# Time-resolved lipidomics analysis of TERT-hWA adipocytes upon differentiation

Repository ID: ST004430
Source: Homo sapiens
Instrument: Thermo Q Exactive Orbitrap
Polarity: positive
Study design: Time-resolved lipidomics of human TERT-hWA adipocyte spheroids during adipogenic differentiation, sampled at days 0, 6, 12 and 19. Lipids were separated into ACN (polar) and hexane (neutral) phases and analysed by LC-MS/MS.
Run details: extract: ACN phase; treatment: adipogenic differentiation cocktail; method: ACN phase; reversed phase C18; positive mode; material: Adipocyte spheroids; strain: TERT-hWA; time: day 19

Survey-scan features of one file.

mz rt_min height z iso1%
296.2433 10.32 5.3e4 - -
616.8168 10.32 4.6e4 - -
284.1860 10.32 4.4e4 - -
499.9050 10.32 4.0e4 - -
336.2382 10.37 4.3e4 - -
682.8056 10.37 4.1e4 - -
325.1625 10.37 3.6e4 - -
258.2068 10.37 3.2e4 - -
573.8500 10.41 4.2e4 - -
316.1755 10.41 4.0e4 - -
754.0736 10.46 1.5e5 1 43
778.0720 10.46 1.0e5 - -
531.4413 10.46 8.9e4 - -
290.1964 10.46 7.4e4 - -
705.2374 10.46 6.8e4 - -
698.5153 10.46 6.6e4 - -
734.2174 10.46 5.8e4 - -
799.5627 10.46 5.4e4 - -
313.2358 10.46 4.6e4 - -
555.1769 10.46 4.2e4 - -
278.2692 10.46 3.4e4 - -
1152.4027 10.50 1.7e5 2 82
736.6067 10.50 1.7e5 1 41
685.5515 10.50 1.7e5 1 36
859.5617 10.50 1.1e5 - -
895.5478 10.50 1.1e5 - -
877.5764 10.50 1.0e5 2 82
753.4826 10.50 8.0e4 - -
553.4227 10.50 8.0e4 - -
727.5704 10.50 6.4e4 - -
912.0680 10.50 6.4e4 - -
562.5414 10.50 6.0e4 - -
553.1975 10.50 5.4e4 - -
768.2061 10.50 5.4e4 2 85
917.5257 10.50 5.3e4 - -
359.2540 10.50 4.5e4 - -
310.9127 10.50 4.0e4 - -
810.0885 10.55 1.8e5 - -
1047.5483 10.55 1.5e5 1 70
764.1015 10.55 1.2e5 - -
873.5671 10.55 1.0e5 - -
969.5299 10.55 9.2e4 1 51
1115.5338 10.55 8.9e4 - -
490.4265 10.55 8.1e4 - -
1037.5188 10.55 7.0e4 - -
513.3708 10.59 1.7e5 - -
753.5025 10.59 1.6e5 1 43
720.5536 10.59 1.4e5 1 52
492.4421 10.59 1.2e5 - -
901.5437 10.59 1.1e5 1 51
753.7449 10.59 9.4e4 - -
739.5479 10.59 8.5e4 - -
844.0809 10.59 6.2e4 - -
462.1470 10.59 6.0e4 - -
769.5568 10.59 5.4e4 - -
253.1427 10.59 4.2e4 - -
717.5918 10.64 1.3e5 - -
260.1496 10.64 5.6e4 - -
774.2544 10.68 1.9e5 1 62
603.4399 10.68 1.5e5 - -
710.5608 10.68 1.2e5 - -
393.2884 10.68 7.9e4 - -
576.4998 10.68 6.0e4 - -
310.2228 10.68 4.8e4 - -
281.1651 10.68 3.7e4 - -
744.4939 10.73 1.7e5 - -
556.4940 10.73 1.7e5 1 26
547.4718 10.73 8.2e4 - -
295.2268 10.73 5.4e4 - -
854.4500 10.78 1.2e5 - -
452.2778 10.78 7.4e4 - -
705.5252 10.78 5.7e4 - -
399.2509 10.78 4.0e4 - -
745.4955 10.82 1.7e5 1 55
777.5685 10.82 1.1e5 - -
922.4383 10.82 5.9e4 - -
812.5402 10.82 5.8e4 - -
299.2584 10.82 5.4e4 - -
541.4514 10.82 4.2e4 - -
721.5079 10.87 1.5e5 - -
753.4234 10.87 1.3e5 - -
708.5635 10.87 1.3e5 - -
270.3157 10.87 6.1e4 - -
767.6286 10.87 5.3e4 - -
340.9302 10.87 4.5e4 - -
627.2174 10.87 4.4e4 - -
586.4535 10.91 7.0e4 - -
580.4949 10.91 6.6e4 - -
615.4876 10.91 5.2e4 - -
818.7821 10.91 4.4e4 - -
608.5261 10.96 1.3e5 - -
585.4496 10.96 1.1e5 - -
694.8340 10.96 5.6e4 - -
750.7950 10.96 4.9e4 - -
332.9158 10.96 3.8e4 - -
740.5574 11.00 1.0e5 - -
668.6202 11.00 6.2e4 - -
762.8195 11.00 3.9e4 - -
288.9224 11.00 3.4e4 - -
478.1787 11.05 4.4e4 - -
572.8469 11.09 6.9e4 - -
513.3718 11.09 5.8e4 - -
616.8172 11.09 5.4e4 - -
567.8929 11.09 4.4e4 - -
339.1420 11.09 4.2e4 - -
906.8275 11.14 5.0e4 - -
328.3212 11.14 4.6e4 - -
295.1518 11.14 4.3e4 - -
709.8257 11.14 3.9e4 - -
1072.3095 11.18 1.5e5 1 98
896.7976 11.18 5.3e4 - -
640.8340 11.18 5.2e4 - -
499.9053 11.18 5.0e4 - -
402.3583 11.18 4.7e4 - -
281.1653 11.18 3.8e4 - -
352.2482 11.18 3.7e4 - -
518.5155 11.23 7.0e4 - -
369.1892 11.23 4.6e4 - -
377.3267 11.23 3.7e4 - -
560.4718 11.27 1.3e5 - -
876.5696 11.27 7.3e4 - -
576.5565 11.27 6.2e4 - -
798.5979 11.27 4.8e4 - -
389.3464 11.27 4.5e4 - -
769.5942 11.27 4.0e4 - -
629.4766 11.32 8.3e4 - -
553.3701 11.32 7.4e4 - -
318.2280 11.32 5.6e4 - -
760.6987 11.32 4.9e4 - -
271.2271 11.32 3.8e4 - -
766.5357 11.36 1.5e5 1 45
986.5297 11.36 1.2e5 1 42
771.5741 11.36 1.1e5 2 86
730.5755 11.36 1.0e5 - -
624.5205 11.36 9.3e4 - -
779.0810 11.36 8.8e4 2 102
1054.5182 11.36 6.3e4 - -
788.5180 11.36 5.6e4 - -
320.2436 11.36 4.2e4 - -
381.3414 11.36 4.1e4 - -
420.2602 11.36 4.1e4 - -
840.5260 11.40 1.7e5 1 36
760.4933 11.40 1.2e5 1 47
867.5473 11.40 7.2e4 - -
760.4732 11.40 6.5e4 - -
378.3583 11.40 6.3e4 - -
830.4906 11.45 1.8e5 1 50
832.5836 11.45 9.5e4 1 49
966.4675 11.45 7.8e4 - -
824.5353 11.45 7.4e4 - -
858.5984 11.45 7.3e4 - -
820.4619 11.45 6.6e4 - -
795.5733 11.45 6.5e4 - -
393.2885 11.45 6.4e4 - -
342.3006 11.45 4.4e4 - -
360.3113 11.45 4.2e4 - -
898.4783 11.49 1.1e5 1 59
689.5324 11.49 1.1e5 - -
692.5225 11.49 6.8e4 - -
908.5146 11.49 6.3e4 - -
456.2305 11.49 6.0e4 - -
1034.4553 11.49 5.7e4 - -
327.3818 11.49 4.0e4 - -
803.5447 11.49 3.9e4 - -
603.4593 11.49 3.9e4 - -
812.5190 11.54 1.2e5 - -
794.5695 11.54 6.8e4 - -
414.3132 11.54 5.0e4 - -
296.2435 11.54 4.7e4 - -
452.3375 11.54 4.5e4 - -
415.1859 11.54 4.1e4 - -
400.2336 11.54 4.1e4 - -
336.2384 11.58 4.6e4 - -
348.2387 11.58 4.2e4 - -
381.1891 11.58 4.0e4 - -
316.1757 11.58 3.7e4 - -
738.6244 11.63 8.4e4 - -
350.2179 11.63 5.2e4 - -
402.3584 11.63 4.8e4 - -
276.1810 11.63 4.3e4 - -
384.3476 11.67 4.1e4 - -
752.5610 11.72 1.4e5 - -
455.3141 11.72 4.1e4 - -
276.1195 11.76 4.5e4 - -
286.2744 11.76 3.7e4 - -
541.4513 11.80 4.0e4 - -
381.3414 11.85 4.0e4 - -
312.2530 11.85 3.8e4 - -
610.6257 11.89 1.9e5 1 48
596.6104 11.89 9.0e4 - -
748.5858 11.89 6.6e4 - -
400.9037 11.89 4.1e4 - -
1096.0479 11.94 1.7e5 1 77
949.7952 11.94 8.3e4 1 63
532.5312 11.98 7.0e4 - -
800.6173 11.98 5.3e4 - -
360.2377 11.98 3.5e4 - -
712.2352 12.03 1.9e5 1 64
772.5237 12.03 7.4e4 - -
278.2694 12.03 5.1e4 - -
399.2505 12.03 4.7e4 - -
373.1397 12.03 4.6e4 - -
698.7929 12.03 3.9e4 - -
750.5382 12.07 1.2e5 1 46
640.8351 12.07 5.8e4 - -
1147.3295 12.12 1.1e5 - -
631.4708 12.12 9.1e4 - -
474.4890 12.16 5.8e4 - -
284.1862 12.16 4.3e4 - -
311.1844 12.16 4.1e4 - -
288.9224 12.16 3.7e4 - -
563.4660 12.21 1.7e5 - -
752.5602 12.21 1.4e5 1 47
549.4887 12.21 1.1e5 - -
612.5577 12.21 9.4e4 - -
766.5747 12.21 7.6e4 - -
882.4832 12.21 6.0e4 - -
375.0669 12.21 4.1e4 - -
397.1843 12.21 3.8e4 - -
814.4963 12.25 1.0e5 1 50
462.1473 12.25 6.3e4 - -
367.1734 12.25 4.2e4 - -
724.4909 12.30 9.9e4 - -
316.1756 12.30 4.5e4 - -
283.1906 12.30 4.2e4 - -
406.3298 12.30 3.7e4 - -
641.5129 12.34 1.5e5 - -
636.5577 12.34 1.2e5 - -
747.1698 12.34 1.0e5 3 120
838.6328 12.34 5.7e4 - -
366.2643 12.34 3.5e4 - -
772.6220 12.39 1.5e5 1 46
343.1734 12.39 4.2e4 - -
342.3008 12.43 3.9e4 - -
796.5855 12.48 5.8e4 - -
770.5702 12.57 1.2e5 1 43
468.8158 12.57 4.0e4 - -
476.9058 12.57 3.6e4 - -
297.1688 12.57 3.5e4 - -
768.5888 12.61 4.3e4 - -
326.2544 12.61 3.6e4 - -
954.7568 12.61 3.4e4 - -
673.4814 12.66 1.8e5 - -
680.5834 12.66 1.6e5 - -
815.6364 12.66 7.4e4 1 59
265.1427 12.71 3.7e4 - -
536.8790 12.75 3.7e4 - -
404.2653 12.75 3.7e4 - -
812.6732 12.79 1.4e5 1 31
814.6328 12.79 1.4e5 - -
720.5910 12.79 9.3e4 1 41
480.1589 12.79 3.5e4 - -
654.5676 12.84 1.3e5 1 42
312.2529 12.84 3.6e4 - -
647.4658 12.89 1.4e5 1 39
698.7930 12.89 3.6e4 - -
803.5448 12.89 3.4e4 - -
768.5529 12.93 1.0e5 - -
717.5635 12.93 4.6e4 - -
297.1314 12.98 4.1e4 - -
488.5045 13.02 8.0e4 - -
878.5873 13.02 3.8e4 - -
257.1000 13.02 3.7e4 - -
444.2877 13.07 4.2e4 - -
470.8127 13.07 3.8e4 - -
294.2643 13.07 3.5e4 - -
785.6544 13.11 1.9e5 1 50
759.6387 13.11 1.3e5 1 42
419.3524 13.11 1.2e5 - -
943.7372 13.11 1.1e5 1 63
492.4421 13.11 6.8e4 - -
562.8184 13.11 6.2e4 - -
332.9996 13.11 5.3e4 - -
765.5786 13.11 4.2e4 - -
384.3477 13.11 4.0e4 - -
432.9194 13.11 3.7e4 - -
366.2643 13.11 3.7e4 - -
330.1703 13.11 3.7e4 - -
590.5523 13.16 7.7e4 - -
393.2884 13.16 5.1e4 - -
304.2122 13.16 4.6e4 - -
830.8092 13.16 4.5e4 - -
399.3085 13.16 4.4e4 - -
479.3947 13.16 3.7e4 - -
283.1905 13.16 3.7e4 - -
261.1312 13.16 3.6e4 - -
436.8711 13.20 1.3e5 - -
494.8304 13.20 7.0e4 - -
708.8205 13.20 5.3e4 - -
359.2544 13.20 4.8e4 - -
299.2584 13.20 4.6e4 - -
400.8283 13.20 4.3e4 - -
260.1941 13.20 4.0e4 - -
259.2056 13.20 3.4e4 - -
300.2537 13.20 3.3e4 - -
786.2541 13.25 1.1e5 1 72
409.2724 13.25 5.1e4 - -
328.3214 13.25 4.9e4 - -
453.3261 13.34 1.2e5 - -
273.1390 13.34 4.0e4 - -
427.2463 13.34 3.7e4 - -
799.6704 13.38 1.0e5 1 48
756.5910 13.38 6.4e4 - -
320.2437 13.38 3.9e4 - -
415.1860 13.42 4.1e4 - -
420.2604 13.47 3.9e4 - -
652.6728 13.51 1.3e5 1 47
596.6099 13.51 9.5e4 - -
659.5007 13.51 6.7e4 - -
639.6600 13.51 6.0e4 - -
624.6419 13.51 5.4e4 - -
276.2175 13.56 4.4e4 - -
335.1749 13.56 4.4e4 - -
276.1195 13.56 4.2e4 - -
271.2272 13.56 3.8e4 - -
633.4863 13.60 8.6e4 - -
343.1734 13.60 4.3e4 - -
845.8003 13.60 3.8e4 - -
752.5579 13.65 8.1e4 - -
322.2229 13.69 4.9e4 - -
488.9561 13.69 4.6e4 - -
326.2689 13.69 4.0e4 - -
776.8067 13.69 4.0e4 - -
304.2124 13.74 4.6e4 - -
402.3585 13.74 4.6e4 - -
495.8346 13.74 4.3e4 - -
698.7926 13.74 4.1e4 - -
427.8473 13.74 3.9e4 - -
432.9192 13.74 3.7e4 - -
541.4515 13.78 5.1e4 - -
802.6335 13.78 4.2e4 - -
468.8157 13.78 3.9e4 - -
727.2882 13.82 1.4e5 1 70
772.6220 13.82 7.6e4 - -
431.2385 13.82 4.4e4 - -
726.2874 13.87 1.7e5 - -
630.8059 13.87 4.9e4 - -
399.2506 13.87 4.5e4 - -
399.3088 13.87 4.2e4 - -
255.1211 13.87 4.0e4 - -
332.9995 13.96 4.5e4 - -
258.2069 13.96 4.4e4 - -
680.5836 14.05 1.8e5 1 43
685.5384 14.05 1.6e5 1 46
701.5123 14.05 5.0e4 - -
260.1941 14.05 3.9e4 - -
420.9688 14.05 3.6e4 - -
470.8128 14.05 3.5e4 - -
832.6655 14.09 1.0e5 - -
810.6833 14.09 8.3e4 - -
792.6725 14.09 6.5e4 - -
582.8634 14.09 4.3e4 - -
797.6276 14.13 9.2e4 1 54
278.1317 14.13 3.7e4 - -
285.2428 14.13 3.6e4 - -
835.6678 14.18 1.2e5 1 54
604.8674 14.18 3.7e4 - -
283.1904 14.22 3.7e4 - -
352.9836 14.22 3.5e4 - -
745.5958 14.27 4.5e4 - -
271.1894 14.27 3.8e4 - -
470.2467 14.31 3.4e4 - -
601.4725 14.36 4.1e4 - -
312.2529 14.36 4.1e4 - -
338.2692 14.36 3.7e4 - -
276.8789 14.40 4.3e4 - -
296.2436 14.40 3.9e4 - -
776.8066 14.40 3.7e4 - -
702.4136 14.45 5.8e4 - -
299.2585 14.45 4.4e4 - -
816.6497 14.49 4.0e4 - -
346.0322 14.49 3.8e4 - -
784.6683 14.53 7.3e4 - -
806.6498 14.53 6.9e4 - -
305.2450 14.53 3.8e4 - -
286.2744 14.58 4.4e4 - -
384.3477 14.58 4.2e4 - -
470.8128 14.58 3.5e4 - -
420.9687 14.67 3.9e4 - -
332.0059 14.67 3.9e4 - -
289.1414 14.67 3.8e4 - -
765.5787 14.67 3.7e4 - -
306.1916 14.71 4.2e4 - -
320.2436 14.76 4.0e4 - -
420.2605 14.76 3.7e4 - -
268.1547 14.80 6.5e4 - -
390.2492 14.80 3.6e4 - -
809.6519 14.85 4.7e4 - -
293.1364 14.85 4.4e4 - -
309.2838 14.85 4.3e4 - -
330.2641 14.85 4.0e4 - -
277.1784 14.89 3.9e4 - -
448.3508 14.89 3.6e4 - -
278.1318 14.94 4.5e4 - -
293.2100 14.94 4.1e4 - -
800.3060 14.98 8.9e4 - -
480.1588 14.98 4.2e4 - -
300.1139 14.98 4.2e4 - -
274.1714 14.98 4.1e4 - -
645.5439 15.03 9.7e4 - -
